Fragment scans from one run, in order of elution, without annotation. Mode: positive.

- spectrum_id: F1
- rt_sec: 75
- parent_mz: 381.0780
# ProductMz|Relative
106.9515|10
107.9528|6
108.9489|16
201.0127|9
202.0171|5
202.8411|5
214.9523|5
216.9936|2
219.0242|15
229.9787|7
230.9345|5
243.9912|5
271.9466|4
272.9059|7
276.9076|5
294.8617|6
300.9877|6
311.9683|4
313.0521|5
337.1063|6
371.2251|5
381.0818|100

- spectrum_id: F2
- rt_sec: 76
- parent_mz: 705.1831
# ProductMz|Relative
96.9259|6
122.9230|13
148.9365|18
166.9541|6
174.9368|6
186.9182|7
190.9142|8
206.8848|8
212.9518|6
241.0076|7
264.9589|6
278.8953|6
318.8927|7
332.9533|9
348.9264|6
354.9375|7
387.0787|7
420.8445|6
507.8639|6
543.1310|29
592.9528|9
705.1859|100

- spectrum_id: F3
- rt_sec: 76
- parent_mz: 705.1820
# ProductMz|Relative
122.9227|22
158.9670|7
196.9786|12
200.9527|6
230.9783|6
234.9382|9
264.8890|6
275.0628|8
289.0305|7
342.9180|8
348.9335|7
364.0851|6
394.8698|6
416.9092|7
419.0365|16
504.9012|7
528.9334|8
543.1311|38
544.1410|6
545.0261|7
622.9740|12
705.1841|100

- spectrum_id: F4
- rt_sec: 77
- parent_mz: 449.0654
# ProductMz|Relative
106.9499|33
122.1368|15
161.9644|13
185.0388|12
202.9358|10
203.0546|16
211.9914|12
226.9845|11
241.0083|11
244.9095|12
260.0077|12
276.9946|11
280.9482|9
297.9643|9
313.0507|22
364.8749|14
365.1046|80
366.9298|10
381.0791|100
382.0780|28
382.9406|17
403.0604|9

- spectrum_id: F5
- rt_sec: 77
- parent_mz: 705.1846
# ProductMz|Relative
120.9659|5
136.9410|5
180.9866|8
188.9435|6
190.9079|6
214.9581|7
218.9675|6
234.9261|5
274.8698|10
302.9967|5
303.9129|5
365.1022|11
431.0053|5
446.9134|9
471.0462|5
486.9042|7
543.1266|19
544.1368|5
545.1464|5
570.8624|7
630.8893|6
705.1870|100

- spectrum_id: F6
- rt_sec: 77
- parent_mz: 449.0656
# ProductMz|Relative
104.9917|8
106.9505|15
120.9670|16
130.0298|9
166.9549|12
180.9765|15
203.0517|19
210.1264|8
212.9564|19
214.0112|6
236.9287|7
240.9971|6
242.9266|6
245.9575|7
270.9634|7
313.0496|9
313.0847|11
365.1003|100
381.0811|94
382.0711|11
403.0520|16
405.0840|12

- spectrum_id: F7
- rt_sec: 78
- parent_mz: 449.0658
# ProductMz|Relative
62.9825|8
106.9523|7
122.9210|7
131.0091|8
156.9891|8
186.0428|7
197.9659|7
203.0496|21
212.9534|9
226.9847|7
235.9907|8
283.0074|9
345.9662|8
365.1046|100
366.1125|10
375.0547|7
381.0784|64
382.0874|10
383.0768|12
403.0744|7
404.0373|9
421.0591|7

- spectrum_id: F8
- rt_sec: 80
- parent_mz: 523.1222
# ProductMz|Relative
104.9920|19
136.9630|4
138.0363|4
162.9975|22
163.1139|6
178.9932|11
181.0079|100
185.0409|7
196.9802|4
203.0534|19
208.0139|4
241.0176|11
242.0150|9
253.0173|6
264.0945|4
273.0800|4
274.0713|4
301.0378|10
354.1003|7
365.1057|62
366.1094|19
523.1172|4

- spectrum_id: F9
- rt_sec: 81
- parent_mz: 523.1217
# ProductMz|Relative
104.9928|10
122.9906|6
132.9863|8
162.9971|27
164.0021|9
178.9929|16
179.9984|7
181.0079|77
185.0412|11
203.0532|34
204.0528|7
224.0004|7
241.0157|11
245.0452|6
273.0803|9
301.0356|6
353.0903|6
354.1154|7
363.0625|8
365.1053|100
366.1082|12
523.1251|7

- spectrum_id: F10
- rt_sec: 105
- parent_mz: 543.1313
# ProductMz|Relative
129.9633|7
131.9492|8
142.0048|10
149.9635|12
158.9364|7
158.9759|7
159.9473|5
167.0335|11
169.9635|13
173.9818|5
186.9910|7
187.8619|7
199.9722|10
209.0275|10
233.9794|6
254.0069|9
259.9833|12
379.0729|7
382.0175|12
543.1317|100

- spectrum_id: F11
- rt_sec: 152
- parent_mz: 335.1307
# ProductMz|Relative
81.0328|7
89.9389|9
92.0327|9
111.9625|8
115.0399|5
121.0059|8
137.0567|10
175.9422|9
191.9740|7
224.0836|7
245.9386|5
335.1288|100

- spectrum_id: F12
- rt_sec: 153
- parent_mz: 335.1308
# ProductMz|Relative
58.0268|10
86.0068|10
88.0277|6
90.9478|6
92.9959|8
151.9777|8
173.0543|7
173.9613|7
175.0381|5
198.0196|5
201.9785|9
219.9723|8
244.9633|6
244.9846|4
287.0293|5
319.0747|6
335.1309|100

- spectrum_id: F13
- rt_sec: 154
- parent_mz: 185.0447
# ProductMz|Relative
66.0510|7
68.9979|24
69.0326|11
80.0508|12
93.0382|10
125.0258|10
126.9650|8
127.9742|7
132.9656|7
139.0382|100
140.0658|6
163.9636|9
178.8966|6
181.9926|6
183.0674|6

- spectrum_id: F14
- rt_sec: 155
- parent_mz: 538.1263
# ProductMz|Relative
84.0439|13
85.0388|11
130.0485|18
131.9945|31
149.0623|12
153.0679|11
160.0280|10
171.0292|11
179.0421|10
184.0579|30
188.0385|12
199.0771|12
231.0453|43
232.0436|19
261.0412|12
289.0549|11
299.0731|11
334.0533|34
335.0485|15
409.0866|35
520.1157|13
538.1249|100

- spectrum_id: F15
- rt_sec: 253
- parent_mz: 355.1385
# ProductMz|Relative
58.0349|4
73.0295|4
91.0532|11
95.0127|5
119.0860|13
129.0678|4
129.1028|4
132.0621|7
147.0803|55
148.0858|5
165.0000|3
172.7850|4
174.0698|5
175.0751|100
175.1133|3
176.0799|7
193.0850|50
193.1110|3
194.0892|5
201.1040|4
229.0724|3
285.9550|4

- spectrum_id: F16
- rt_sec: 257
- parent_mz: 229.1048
# ProductMz|Relative
78.0461|7
80.0595|6
84.0212|9
91.0554|10
106.0561|6
121.0638|5
122.0362|18
123.0453|13
132.9250|4
137.0586|6
143.0177|5
149.0568|16
151.0399|4
155.0671|5
167.0695|100
170.1486|4
180.0780|7
182.0904|5

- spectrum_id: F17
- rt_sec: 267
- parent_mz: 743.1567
# ProductMz|Relative
68.9959|8
123.0454|15
124.0453|6
139.0384|100
140.0446|7
153.0216|6
179.0348|11
245.0432|11
273.0783|13
283.0578|18
287.0639|6
289.0772|8
299.0544|12
300.0554|8
301.0697|17
343.0896|7
439.0843|6
440.1045|6
443.0989|6
573.1453|11
591.1409|6
743.1589|8

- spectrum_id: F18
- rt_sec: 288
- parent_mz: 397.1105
# ProductMz|Relative
52.0544|3
97.0311|2
117.0999|3
136.0490|3
149.0594|2
151.0388|12
161.0583|5
177.0478|2
190.0631|6
191.0697|6
193.0526|6
215.9583|2
217.0526|2
222.9768|2
235.0598|100
236.0628|14
237.0606|3
276.9774|2
306.9857|2
329.9164|2
341.9809|2
395.1360|3

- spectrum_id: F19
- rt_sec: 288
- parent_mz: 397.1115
# ProductMz|Relative
107.0506|3
109.0646|2
116.9633|2
135.0791|5
151.0373|12
161.0626|3
165.0803|2
189.0487|2
190.0616|11
191.0679|9
192.0735|4
193.0491|3
215.9615|2
217.0522|10
219.0028|2
235.0598|100
235.1145|2
236.0636|14
324.0355|2
381.1188|2
387.2252|2
395.1291|4

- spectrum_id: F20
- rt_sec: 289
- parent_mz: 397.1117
# ProductMz|Relative
95.0480|2
135.0434|1
135.0791|1
136.0827|1
151.0394|13
161.0578|4
163.0389|2
190.0624|10
191.0680|5
192.0666|2
193.0471|7
203.1781|2
217.0504|5
219.0613|1
233.9619|1
234.9684|1
235.0599|100
235.1237|2
236.0634|10
236.1216|1
379.0013|2
395.1187|1

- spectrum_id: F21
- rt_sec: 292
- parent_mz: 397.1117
# ProductMz|Relative
110.9813|2
135.0803|2
145.0503|2
149.0736|2
151.0384|16
153.0187|1
161.0569|3
168.0740|1
190.0610|9
190.0826|2
191.0711|11
194.0569|1
201.9846|2
207.9913|2
217.0490|3
234.9683|1
235.0598|100
235.2383|1
236.0634|19
237.0780|1
299.0466|2

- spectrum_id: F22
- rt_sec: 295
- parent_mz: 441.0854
# ProductMz|Relative
103.0816|8
123.0418|11
127.0405|11
143.0314|14
153.0186|100
154.0189|6
163.0403|10
176.0803|10
179.0324|21
187.0403|9
197.0557|9
201.0537|9
217.0811|10
253.0507|19
271.0600|26
272.0623|9
287.0575|41
331.0453|25
373.0134|8
401.0390|7
423.0240|9
439.1784|11

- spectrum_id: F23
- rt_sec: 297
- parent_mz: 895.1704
# ProductMz|Relative
123.0438|9
139.0411|10
148.0876|9
152.8907|9
153.0167|100
153.0500|15
154.0214|8
163.0397|64
164.0403|9
164.0569|9
165.0445|9
273.0767|9
282.0529|7
283.0625|51
284.0672|15
287.0532|12
299.0587|15
315.0543|18
421.0924|13
433.0850|10
452.0739|8
895.1763|17

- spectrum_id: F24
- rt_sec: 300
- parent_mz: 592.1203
# ProductMz|Relative
123.0447|11
139.0394|35
147.0540|12
150.0615|10
151.0389|12
152.0397|9
153.0183|100
167.0281|11
171.0278|11
268.0613|10
270.0589|15
280.0710|11
292.0855|10
303.0813|11
346.0593|14
346.0860|18
348.0114|10
355.0746|22
391.0890|9
403.1000|12
448.1186|9
480.5604|10

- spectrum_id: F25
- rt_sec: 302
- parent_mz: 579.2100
# ProductMz|Relative
107.0506|12
117.0329|11
127.0369|20
141.0448|13
145.0677|9
166.0575|13
167.0691|100
173.0586|26
181.0512|12
205.0885|12
233.0825|13
241.1883|12
243.0658|11
257.0440|11
287.0589|12
289.0736|10
291.0835|17
299.0556|9
387.1381|14
409.0935|18
417.1625|14
579.2096|61

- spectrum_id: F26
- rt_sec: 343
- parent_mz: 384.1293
# ProductMz|Relative
67.9947|9
101.0254|11
127.0402|9
134.0614|6
153.0204|11
162.0545|100
163.0563|9
186.0696|12
190.0463|24
199.0691|9
205.0737|12
219.0264|8
222.0760|56
223.0873|11
223.9733|16
237.9999|10
258.0536|7
270.0828|11
276.0804|9
339.8935|7
344.0001|8
345.0096|8

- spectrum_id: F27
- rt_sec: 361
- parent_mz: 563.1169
# ProductMz|Relative
114.0569|9
123.0434|22
131.0524|11
161.0611|9
163.0384|33
185.0574|10
189.0493|9
197.0507|10
210.0778|11
217.0449|8
237.0513|9
242.0321|8
247.0543|14
259.0602|100
260.0722|9
271.0616|58
315.0490|11
353.0925|9
393.0951|45
394.1024|17
395.1261|11
563.1230|18

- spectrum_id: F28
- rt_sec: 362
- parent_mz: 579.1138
# ProductMz|Relative
111.0085|14
123.0455|15
127.0377|23
135.0437|38
159.0306|15
163.0399|45
179.0322|13
191.0341|26
192.0389|17
203.0321|30
233.0459|34
241.0497|12
257.0460|44
265.0429|14
269.0421|16
275.0551|44
287.0575|38
289.0701|29
409.0893|100
410.0940|15
425.0922|15
579.1177|32

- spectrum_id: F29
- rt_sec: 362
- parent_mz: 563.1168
# ProductMz|Relative
123.0430|13
137.0242|10
153.0180|14
161.0225|11
163.0397|50
189.0528|10
197.0526|12
213.0540|18
217.0491|18
229.0473|9
242.0592|9
247.0608|22
252.1183|11
259.0600|100
265.0725|10
271.0584|48
272.0620|19
309.0800|11
393.0966|86
394.1007|12
394.1312|11
563.1241|32

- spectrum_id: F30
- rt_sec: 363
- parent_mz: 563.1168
# ProductMz|Relative
123.0432|28
153.0144|16
155.0628|12
161.0220|15
163.0388|30
185.0655|10
189.0201|10
189.0524|16
207.0542|12
217.0472|31
241.0500|26
259.0602|100
260.0605|12
271.0624|57
272.0637|11
357.0753|11
378.1347|10
392.7013|10
393.0986|68
394.1007|44
411.1066|11
563.1203|18

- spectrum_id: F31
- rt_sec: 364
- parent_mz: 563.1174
# ProductMz|Relative
123.0418|21
140.0447|11
153.0178|14
162.8944|9
163.0434|19
187.0416|9
189.0532|11
189.0718|10
190.0209|9
207.0644|17
229.0483|9
241.0513|23
242.0523|10
247.0572|11
253.0772|10
257.0443|15
259.0591|100
271.0598|29
271.8956|10
272.0629|16
393.0977|66
563.1122|15

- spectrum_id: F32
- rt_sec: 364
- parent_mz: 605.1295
# ProductMz|Relative
77.0359|6
123.0413|22
123.0708|8
139.0394|100
147.0450|14
153.0187|9
160.0444|5
163.0382|26
166.0258|6
177.0534|12
200.1010|7
205.0484|7
229.0547|6
257.8166|8
259.0552|6
273.0768|13
283.0602|24
301.0308|6
301.0674|96
302.0742|15
311.0731|6
435.1069|9

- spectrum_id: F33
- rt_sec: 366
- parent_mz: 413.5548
# ProductMz|Relative
86.0946|9
123.0435|21
153.0184|100
154.0200|23
163.0408|12
182.9699|10
187.0390|9
196.9718|10
208.9496|10
212.9842|10
232.9719|10
234.9422|9
239.9666|9
247.0590|12
257.0490|15
278.0099|9
279.0250|9
299.0255|12
301.0721|10
354.9841|20
358.9792|10
409.0993|9

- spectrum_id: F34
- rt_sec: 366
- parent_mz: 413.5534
# ProductMz|Relative
79.0156|11
123.0429|28
125.0241|10
127.0384|10
139.0416|23
153.0181|100
154.0249|12
171.0418|10
179.0337|10
196.9501|10
201.0569|13
209.9549|10
228.9727|10
234.9459|11
239.0180|11
255.9807|9
257.0411|9
265.9870|12
266.9833|11
268.9622|9
317.0302|11
345.0174|11

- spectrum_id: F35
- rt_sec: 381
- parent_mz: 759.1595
# ProductMz|Relative
198.9739|14
244.9827|12
260.9868|57
263.0006|23
272.9907|20
280.0050|14
302.9948|61
306.0211|16
317.0091|14
340.0080|13
341.0093|58
341.1085|12
342.0151|18
407.0418|100
408.0446|18
417.0431|15
435.0505|24
436.0576|15
596.1166|12
597.1063|56
598.1126|26
759.1647|23

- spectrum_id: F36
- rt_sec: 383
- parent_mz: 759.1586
# ProductMz|Relative
261.9938|15
262.9996|21
272.0638|10
279.9960|12
281.0155|14
301.0108|11
302.9966|50
305.0068|26
313.0142|24
317.0130|12
329.0080|13
341.0093|74
342.0072|13
342.0592|14
390.0396|14
407.0432|100
408.0405|19
433.0530|11
435.0522|26
597.1110|53
598.1004|23
599.1132|11

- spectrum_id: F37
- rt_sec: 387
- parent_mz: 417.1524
# ProductMz|Relative
69.0322|4
91.0551|3
93.0329|6
97.0646|4
123.0436|15
124.0466|4
125.0585|3
126.0466|4
142.0432|4
145.0654|15
153.0504|4
155.0582|12
166.8551|5
167.0709|100
173.0578|20
181.0478|18
189.0569|4
191.0747|4
233.0800|7
387.1403|5
388.1518|6
417.1550|31

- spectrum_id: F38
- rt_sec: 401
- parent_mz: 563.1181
# ProductMz|Relative
80.0474|13
105.0463|10
133.0640|11
147.0483|15
152.0790|13
153.0181|18
161.0579|24
163.0394|25
189.0203|10
189.0692|9
213.0531|28
241.0530|15
243.0651|13
259.0615|100
260.0651|16
271.0579|45
280.3227|15
296.0765|10
382.0950|11
393.0956|72
394.1010|19
563.1182|27

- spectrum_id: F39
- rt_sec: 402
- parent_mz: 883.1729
# ProductMz|Relative
123.0441|12
139.0394|5
151.0384|13
153.0179|100
154.0214|8
247.0589|8
259.0603|12
271.0598|48
272.0631|7
283.0602|5
287.0541|15
299.0562|3
303.0514|7
331.0445|3
393.0966|9
394.0965|3
409.0908|22
410.0948|7
441.0792|7
443.0977|7
563.1185|9
883.1743|6

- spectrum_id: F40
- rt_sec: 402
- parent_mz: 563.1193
# ProductMz|Relative
111.0068|7
123.0475|14
153.0156|14
161.0249|8
163.0390|26
187.0374|8
189.0184|10
189.0524|7
208.0696|8
215.0608|10
217.0482|12
241.0484|17
248.0706|17
259.0597|100
260.0618|10
265.0511|7
271.0583|32
393.0953|47
393.1390|9
394.1012|16
411.1090|8
563.1135|26

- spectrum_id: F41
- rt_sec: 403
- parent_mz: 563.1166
# ProductMz|Relative
123.0442|15
124.0458|11
147.0464|17
155.0562|10
161.0251|14
161.0597|11
163.0404|17
166.0556|9
189.0532|19
215.0667|14
241.0461|15
253.0518|10
259.0594|77
260.0639|12
262.9932|14
271.0578|32
283.0573|10
290.0569|11
393.0978|100
394.0987|10
395.1008|11
563.1126|27

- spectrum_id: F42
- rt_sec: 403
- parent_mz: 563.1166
# ProductMz|Relative
83.9097|15
123.0426|14
149.0333|8
151.0393|9
153.0217|15
163.0379|31
164.0417|8
167.0499|8
187.0459|13
197.0932|8
213.0570|11
214.0567|10
241.0505|16
247.0629|12
259.0600|100
264.0703|9
271.0566|24
382.8424|13
393.0948|60
394.0982|17
399.1400|10
563.1183|32

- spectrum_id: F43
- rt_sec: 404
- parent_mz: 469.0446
# ProductMz|Relative
106.0387|11
107.0108|7
123.0510|6
153.0183|100
154.0211|24
196.9518|8
201.0555|9
234.0626|8
253.0471|6
256.9881|6
273.0610|8
284.9765|6
296.9798|9
301.0476|7
304.0982|6
308.9905|7
318.9493|7
328.9777|6
333.0082|7
357.9753|6
369.9783|7
462.9715|7

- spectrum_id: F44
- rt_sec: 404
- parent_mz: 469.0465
# ProductMz|Relative
123.0437|14
125.0214|8
133.1519|13
152.9440|10
153.0184|100
154.0260|12
163.0317|9
164.0436|9
203.1725|9
204.9653|8
230.9719|9
239.0660|9
257.0481|22
314.9893|12
316.9718|10
342.9666|9
362.0388|9
390.9695|11
435.0056|9
445.0011|9
464.0268|9
465.0253|15

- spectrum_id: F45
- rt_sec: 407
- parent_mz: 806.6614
# ProductMz|Relative
123.0450|23
124.0481|19
127.0389|39
139.0375|46
140.0416|11
153.0184|100
163.0364|21
171.0246|11
231.0267|19
235.1005|13
247.0641|13
248.0656|31
271.0580|27
275.0479|10
299.0584|13
314.0726|11
331.0414|11
372.0814|12
403.0811|12
441.0746|11
517.1013|12
654.6317|12

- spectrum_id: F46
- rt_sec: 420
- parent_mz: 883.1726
# ProductMz|Relative
123.0453|21
127.0374|6
139.0396|12
151.0390|7
153.0181|100
154.0230|12
163.0374|8
247.0633|8
259.0621|9
271.0582|47
272.0632|14
283.0620|13
287.0551|16
288.0558|6
291.0552|5
303.0523|9
391.0796|7
393.0980|9
409.0906|24
410.0974|5
441.0817|18
563.1208|12

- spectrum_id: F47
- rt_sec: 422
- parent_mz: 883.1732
# ProductMz|Relative
123.0431|6
139.0431|4
153.0180|100
154.0220|11
163.0389|6
247.0598|5
248.0597|6
259.0579|5
271.0604|30
271.1087|5
272.0624|8
283.0603|10
284.0642|7
287.0563|6
295.0607|7
303.0517|4
409.0904|10
410.0946|5
441.0827|13
541.1146|6
563.1162|6
564.1123|5

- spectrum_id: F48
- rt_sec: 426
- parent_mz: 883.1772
# ProductMz|Relative
88.0050|8
123.0444|18
151.0404|10
153.0186|100
154.0207|14
155.0198|7
163.0368|8
247.0569|9
259.0637|8
271.0617|29
272.0613|7
273.0476|7
283.0674|7
285.0701|7
287.0516|17
313.0772|11
393.0894|8
409.0966|8
444.1151|9
449.0905|9
563.1298|9
881.1703|8

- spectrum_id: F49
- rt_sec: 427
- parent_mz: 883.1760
# ProductMz|Relative
123.0479|19
135.0437|11
147.0482|9
151.0552|9
152.0415|11
153.0175|100
163.0388|15
165.0530|8
245.0352|8
247.0604|9
263.0438|13
271.0582|26
272.0620|17
296.0670|8
331.0539|10
393.0966|9
409.0905|19
410.1060|8
411.0907|8
441.0766|11
442.0818|8
488.1682|8

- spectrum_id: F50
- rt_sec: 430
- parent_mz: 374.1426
# ProductMz|Relative
81.0711|3
112.8579|4
149.0228|100
150.0259|11
153.1475|2
163.0418|3
165.0654|5
175.0756|3
177.0559|12
178.0528|3
195.0702|9
208.0529|3
331.1149|4

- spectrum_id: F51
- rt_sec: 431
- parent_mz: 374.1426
# ProductMz|Relative
61.9027|3
85.0274|2
97.0257|4
102.0003|2
103.0545|2
121.0290|2
145.0497|1
145.8946|4
148.9992|2
149.0226|100
149.9476|2
150.0260|9
162.0758|2
163.0740|2
167.0317|2
177.0539|13
178.0524|1
180.0862|4
195.0646|14
196.0663|2
225.0578|2
335.2488|2

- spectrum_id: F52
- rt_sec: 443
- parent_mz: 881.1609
# ProductMz|Relative
123.0450|4
127.0386|4
139.0364|5
153.0181|100
154.0192|6
179.0346|4
247.0561|6
271.0578|31
272.0617|5
275.0559|3
283.0642|6
287.0556|4
295.0630|5
331.0461|7
409.0901|5
415.0910|4
419.0756|4
431.0808|5
436.0709|4
441.0836|13
576.5911|4
711.1389|4

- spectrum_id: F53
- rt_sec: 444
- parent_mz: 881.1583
# ProductMz|Relative
123.0444|13
153.0173|100
179.0356|5
197.0638|4
247.0584|11
259.0693|7
271.0589|21
272.0624|7
273.0720|4
283.0591|10
287.0536|7
295.0645|5
331.0426|9
391.0819|10
393.0967|5
407.0773|5
409.0958|5
415.0886|4
433.0989|5
441.0817|15
449.0941|5
541.1143|6

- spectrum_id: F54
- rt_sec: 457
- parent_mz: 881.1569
# ProductMz|Relative
123.0448|7
139.0390|5
153.0182|100
154.0219|8
247.0605|11
259.0612|8
270.9324|4
271.0602|36
272.0626|11
273.0689|5
287.0570|12
295.0596|11
313.0705|4
391.0800|5
407.0789|7
409.0842|8
421.0994|5
441.0785|21
442.0835|10
443.1028|7
711.1431|6
712.1347|4

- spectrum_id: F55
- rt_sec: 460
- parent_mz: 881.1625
# ProductMz|Relative
123.0421|5
152.0364|6
153.0178|100
247.0619|26
259.0555|12
269.0417|6
271.0605|63
272.0627|11
283.0495|9
287.0551|11
295.0613|13
331.0444|24
408.8593|5
409.0914|16
419.0734|5
421.0878|7
433.0865|8
439.0707|6
441.0819|25
542.1222|5
591.1185|6
881.1519|5

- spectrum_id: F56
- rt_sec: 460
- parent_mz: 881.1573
# ProductMz|Relative
123.0427|15
139.0347|9
153.0184|100
154.0224|14
179.0354|19
247.0589|11
259.0564|6
271.0591|42
273.0666|5
283.0594|9
287.0543|13
295.0587|4
331.0482|14
409.0912|12
410.0974|4
417.0991|6
433.0917|4
441.0799|26
442.0916|5
443.0916|5
503.1026|5
563.1230|7

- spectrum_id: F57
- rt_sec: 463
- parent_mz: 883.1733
# ProductMz|Relative
123.0436|18
151.0449|5
153.0179|100
154.0210|7
179.0346|5
247.0602|13
259.0590|13
271.0590|33
272.0608|8
283.0618|8
287.0548|5
289.0740|4
295.0599|11
303.0479|5
331.0399|5
409.0969|5
411.1033|5
421.0949|5
441.0788|15
442.0811|6
713.1442|4
883.1810|9

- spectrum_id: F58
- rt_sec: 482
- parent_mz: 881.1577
# ProductMz|Relative
139.0379|7
153.0184|100
154.0211|21
247.0602|15
271.0586|28
272.0602|8
274.0393|7
287.0557|5
296.0643|6
299.0491|5
303.0507|5
313.0669|6
331.0418|14
407.0793|5
409.0893|9
415.0822|5
416.0854|6
441.0795|17
475.0887|5
542.1214|5
711.1279|6
881.1525|5

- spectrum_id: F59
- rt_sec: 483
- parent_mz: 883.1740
# ProductMz|Relative
123.0451|16
139.0389|6
151.0375|19
153.0175|100
236.9955|7
247.0594|23
248.0630|12
271.0604|55
272.0671|8
281.0397|7
287.0576|13
289.0775|7
296.0644|9
389.0717|6
393.1010|6
407.0761|9
409.0939|10
415.0744|7
421.0904|9
441.0814|27
442.0846|7
443.0950|10

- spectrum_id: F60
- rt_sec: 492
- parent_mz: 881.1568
# ProductMz|Relative
123.0431|15
139.0425|6
153.0177|100
154.0233|4
165.0502|5
247.0621|6
259.0603|5
271.0582|34
272.0640|9
273.0734|5
283.0634|8
287.0537|7
295.0608|5
324.0610|5
331.0417|7
403.0736|4
408.0859|4
409.0862|5
421.0793|4
441.0825|11
467.0889|5
573.1124|5

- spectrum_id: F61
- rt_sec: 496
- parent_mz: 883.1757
# ProductMz|Relative
123.0443|17
125.0224|5
139.0379|8
151.0381|5
152.9504|5
153.0184|100
154.0196|8
163.0367|7
247.0562|16
271.0605|46
272.0639|13
283.0566|6
287.0533|10
295.0576|7
296.0602|5
331.0449|6
393.0966|8
409.0921|10
421.0906|7
441.0814|18
543.1194|6
883.1737|8

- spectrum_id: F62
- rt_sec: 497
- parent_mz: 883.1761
# ProductMz|Relative
123.0431|27
151.0392|6
153.0179|100
154.0230|8
163.0394|7
179.0351|6
247.0594|41
248.0611|8
271.0591|63
272.0628|9
283.0614|11
289.0691|7
295.0578|9
303.0479|5
331.0442|12
409.0883|4
421.0863|5
441.0772|13
442.0807|9
562.1111|4
562.1403|4
883.1728|9

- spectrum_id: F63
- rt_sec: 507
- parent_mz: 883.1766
# ProductMz|Relative
123.0444|57
151.0372|12
152.0428|8
153.0175|100
154.0226|13
163.0380|16
179.0358|13
247.0615|31
271.0590|99
272.0627|10
286.0787|9
287.0558|9
289.0696|9
295.0571|26
296.0709|9
299.0536|15
331.0432|18
409.0904|11
421.0969|10
441.0819|38
442.0813|10
883.1704|15

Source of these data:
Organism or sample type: Nepenthes x ventrata
Acquired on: Bruker Daltonics maXis series
Treatment: fed Drosophila melanogaster
Material: leaf blade
Time: 72 h
Method: concentrated injection, positive mode
Extract: polar (methanol buffer)
Study: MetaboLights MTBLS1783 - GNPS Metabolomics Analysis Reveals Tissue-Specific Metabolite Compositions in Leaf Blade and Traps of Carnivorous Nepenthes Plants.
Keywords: GNPS Metabolomics MetaboLights
